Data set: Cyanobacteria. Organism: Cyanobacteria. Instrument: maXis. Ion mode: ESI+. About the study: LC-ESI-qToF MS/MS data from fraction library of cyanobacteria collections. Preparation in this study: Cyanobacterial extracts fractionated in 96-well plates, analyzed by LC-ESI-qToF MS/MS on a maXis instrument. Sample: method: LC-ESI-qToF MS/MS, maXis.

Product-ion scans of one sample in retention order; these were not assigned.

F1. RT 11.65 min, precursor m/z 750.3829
No.	mz	Abund
1	226.9506	23
2	362.9273	11
3	430.9259	12
4	494.5613	11
5	624.8241	10
6	709.3765	100
7	710.3792	57
8	711.3760	44
9	711.4672	10
10	712.3815	25
11	746.8412	18
12	747.7244	10
13	747.8570	24
14	748.8414	12

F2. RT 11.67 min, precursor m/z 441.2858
No.	mz	Abund
1	158.9592	12
2	308.9048	10
3	330.8546	10
4	371.1622	10
5	380.9429	8
6	438.4995	100
7	439.5074	55
8	439.7830	10

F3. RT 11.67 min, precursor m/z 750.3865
No.	mz	Abund
1	226.9522	21
2	279.2038	7
3	362.9212	13
4	379.9025	6
5	447.9032	7
6	709.3746	100
7	710.3755	81
8	711.3748	48
9	712.3796	16
10	713.3803	7
11	746.8425	8
12	747.8447	16
13	748.8432	7
14	750.3976	8

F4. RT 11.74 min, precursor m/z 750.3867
No.	mz	Abund
1	226.9523	4
2	653.3062	4
3	655.3068	2
4	693.3475	6
5	694.3553	4
6	695.3456	5
7	709.3793	100
8	710.3825	53
9	711.3768	56
10	711.5540	2
11	712.3792	26
12	713.3848	7
13	746.8378	6
14	748.7139	3

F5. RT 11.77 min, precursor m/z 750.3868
No.	mz	Abund
1	226.9530	5
2	653.3125	1
3	654.3409	1
4	655.3115	1
5	693.3453	4
6	694.3559	1
7	695.3474	1
8	709.3778	100
9	710.3821	44
10	711.3782	53
11	712.3801	26
12	713.3843	4
13	746.8434	2
14	748.8476	1

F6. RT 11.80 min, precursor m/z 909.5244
No.	mz	Abund
1	226.9503	69
2	362.9251	19
3	430.9113	27
4	461.2279	21
5	494.5688	19
6	520.2435	22
7	521.2457	25
8	522.2512	18
9	607.2855	18
10	631.2526	18
11	634.8713	18
12	904.5635	19
13	905.5681	100
14	906.5723	39

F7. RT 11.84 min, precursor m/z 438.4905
No.	mz	Abund
1	90.9980	46
2	195.1649	62
3	226.0186	65
4	227.0046	54
5	301.2435	100
6	315.2310	52
7	316.2001	71
8	321.9449	48
9	322.9470	65
10	371.2492	85
11	373.2487	59
12	406.3121	67
13	406.8218	60
14	424.4703	48

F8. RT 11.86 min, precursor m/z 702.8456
No.	mz	Abund
1	147.1867	6
2	159.0406	18
3	227.0595	61
4	289.2383	7
5	345.3248	14
6	346.3313	6
7	361.3101	9
8	363.1031	42
9	401.4142	12
10	431.1205	100
11	432.1187	6
12	499.1424	20
13	567.1609	20
14	635.1798	7

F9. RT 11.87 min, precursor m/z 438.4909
No.	mz	Abund
1	227.0733	82
2	237.2743	89
3	251.1232	91
4	301.2795	89
5	301.3555	96
6	371.3373	76
7	372.3548	98
8	389.3737	98
9	397.1869	100
10	406.4250	98

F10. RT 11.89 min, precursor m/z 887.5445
No.	mz	Abund
1	159.0043	28
2	227.0085	100
3	363.0129	28
4	431.0178	23
5	515.3657	41
6	561.3539	22
7	567.0300	22
8	575.4021	48
9	591.4033	29
10	593.4131	48
11	730.9717	25
12	827.7436	56
13	828.7355	23
14	885.7621	38

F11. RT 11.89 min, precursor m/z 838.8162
No.	mz	Abund
1	159.0022	17
2	227.0056	100
3	295.0058	27
4	363.0125	38
5	365.1043	6
6	431.0154	40
7	437.2437	7
8	499.0207	9
9	516.0135	10
10	565.3699	6
11	567.0253	30
12	635.0255	27
13	703.0292	20
14	771.0362	16

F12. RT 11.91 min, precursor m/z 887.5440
No.	mz	Abund
1	227.0038	61
2	228.0031	24
3	431.0186	27
4	473.3430	24
5	531.3663	28
6	534.3975	25
7	575.4023	44
8	591.3986	100
9	593.4130	33
10	827.7476	55
11	828.7406	32
12	869.7560	27
13	884.7715	25
14	885.7575	47

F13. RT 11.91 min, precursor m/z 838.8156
No.	mz	Abund
1	227.0038	100
2	295.0088	15
3	363.0132	79
4	431.0177	32
5	441.4149	13
6	499.0161	11
7	567.0258	39
8	569.5383	11
9	573.3450	12
10	635.0293	24
11	703.0349	42
12	704.0378	22
13	705.0257	11
14	771.0295	30

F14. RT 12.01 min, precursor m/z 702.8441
No.	mz	Abund
1	158.9620	39
2	226.9516	94
3	345.1551	18
4	361.1321	10
5	362.9240	19
6	430.9127	100
7	431.9446	7
8	432.9249	7
9	448.9179	7
10	498.8998	14
11	566.8834	15
12	567.8907	9
13	634.8762	7
14	699.4100	8

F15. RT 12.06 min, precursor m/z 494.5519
No.	mz	Abund
1	156.9892	13
2	158.9620	21
3	226.9517	100
4	242.2861	24
5	243.2588	9
6	270.3105	13
7	296.8124	10
8	352.9021	10
9	362.9281	24
10	424.9008	12
11	430.9015	15
12	469.9252	10
13	491.5208	9
14	492.5161	11

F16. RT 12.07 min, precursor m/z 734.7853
No.	mz	Abund
1	158.9646	16
2	226.9507	100
3	227.9609	12
4	292.9645	9
5	294.9333	11
6	362.9262	19
7	394.9525	10
8	430.9135	36
9	498.9008	15
10	499.9050	9
11	566.8828	9
12	634.8681	11
13	699.4609	9
14	731.3741	11

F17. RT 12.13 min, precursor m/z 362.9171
No.	mz	Abund
1	134.0938	8
2	159.0020	51
3	160.0055	7
4	182.9333	6
5	227.0054	100
6	227.0401	10
7	278.2041	7
8	348.3099	6
9	360.2163	7
10	360.3183	9
11	360.4052	6
12	361.2296	6
13	361.2921	8

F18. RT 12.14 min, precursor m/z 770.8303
No.	mz	Abund
1	54.9864	9
2	159.0025	24
3	227.0045	100
4	228.0064	12
5	230.9842	8
6	301.2463	8
7	363.0078	29
8	431.0168	42
9	469.0553	8
10	499.0189	54
11	500.0240	9
12	567.0162	23
13	635.0244	14
14	767.7723	8

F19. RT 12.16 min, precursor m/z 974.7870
No.	mz	Abund
1	158.9660	13
2	226.9512	100
3	227.9577	18
4	258.1446	10
5	294.9377	18
6	362.9254	65
7	404.1986	11
8	430.9181	54
9	566.8865	20
10	702.8672	41
11	703.8474	14
12	716.7746	10
13	770.8459	23
14	838.8372	34

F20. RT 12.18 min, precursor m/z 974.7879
No.	mz	Abund
1	158.9622	11
2	226.9512	100
3	227.9564	8
4	252.8824	8
5	294.9394	13
6	362.9229	32
7	430.9166	24
8	466.5320	7
9	516.9410	9
10	634.8749	11
11	702.8550	16
12	734.9211	7
13	771.8563	9
14	838.8365	19

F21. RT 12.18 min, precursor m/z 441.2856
No.	mz	Abund
1	226.9466	34
2	230.0515	42
3	242.2885	33
4	254.2836	27
5	311.2875	30
6	315.1544	30
7	371.1646	22
8	430.9414	39
9	438.4357	34
10	438.5031	100
11	439.2446	32
12	439.4573	26
13	439.5076	69

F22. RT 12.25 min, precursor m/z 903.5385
No.	mz	Abund
1	227.0047	91
2	363.0140	28
3	431.0145	22
4	492.3698	27
5	515.3643	35
6	519.3656	30
7	520.3660	60
8	575.3991	67
9	606.4235	35
10	607.4321	24
11	635.0295	34
12	661.4562	100
13	662.4586	48
14	771.0327	32

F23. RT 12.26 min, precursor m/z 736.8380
No.	mz	Abund
1	128.9826	11
2	159.0026	19
3	227.0051	61
4	235.1875	12
5	247.1843	11
6	295.0077	20
7	363.0150	27
8	424.0240	10
9	431.0132	100
10	499.0161	29
11	501.0150	11
12	567.0223	13
13	568.0233	11
14	635.0327	15

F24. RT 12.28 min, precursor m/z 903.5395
No.	mz	Abund
1	227.0073	84
2	363.0172	44
3	461.3401	30
4	515.3669	53
5	516.3754	24
6	519.3697	26
7	520.3732	75
8	521.3821	27
9	575.4052	67
10	606.4305	33
11	635.0295	36
12	661.4623	100
13	662.4656	50
14	771.0410	26

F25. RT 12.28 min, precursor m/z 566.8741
No.	mz	Abund
1	158.8888	8
2	158.9064	8
3	159.0017	63
4	227.0066	62
5	271.3366	8
6	295.0120	26
7	303.9471	10
8	363.0137	100
9	364.0285	11
10	431.0173	50
11	432.0262	9
12	433.0173	9
13	499.0435	10
14	564.5361	8

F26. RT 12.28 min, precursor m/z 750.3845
No.	mz	Abund
1	227.0082	10
2	545.0136	7
3	559.0724	8
4	695.5076	8
5	695.5401	8
6	709.5535	100
7	709.6459	8
8	710.5615	46
9	711.5536	56
10	712.5590	17
11	747.0278	19
12	747.8942	14
13	748.0294	15
14	748.7464	8

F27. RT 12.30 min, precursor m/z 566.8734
No.	mz	Abund
1	159.0015	33
2	227.0072	100
3	228.0096	7
4	295.0114	15
5	295.0759	4
6	361.0361	4
7	363.0151	92
8	364.0126	9
9	365.0140	5
10	366.9835	4
11	431.0176	51
12	432.0318	6
13	499.0309	9
14	564.7437	5

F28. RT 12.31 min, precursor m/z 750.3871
No.	mz	Abund
1	159.0010	10
2	227.0063	17
3	482.6943	8
4	567.0728	9
5	656.4836	8
6	709.5566	100
7	710.5552	48
8	711.5537	43
9	712.5593	23
10	713.5547	9
11	747.0237	9
12	747.8858	9
13	748.0248	12
14	748.1008	7

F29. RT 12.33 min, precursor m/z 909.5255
No.	mz	Abund
1	158.9614	22
2	226.9500	100
3	294.9406	18
4	362.9228	45
5	430.9085	48
6	498.8950	24
7	537.2171	18
8	566.8857	25
9	578.2696	16
10	634.8830	16
11	702.8530	32
12	770.8473	21
13	905.5692	43
14	906.5649	27

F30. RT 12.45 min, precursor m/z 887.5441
No.	mz	Abund
1	226.9493	9
2	459.2158	13
3	473.2303	23
4	474.2332	11
5	487.2470	13
6	515.2429	40
7	516.2448	24
8	547.2701	14
9	575.2640	100
10	576.2679	41
11	577.2659	10
12	869.5596	11
13	870.5545	8
14	885.5480	13
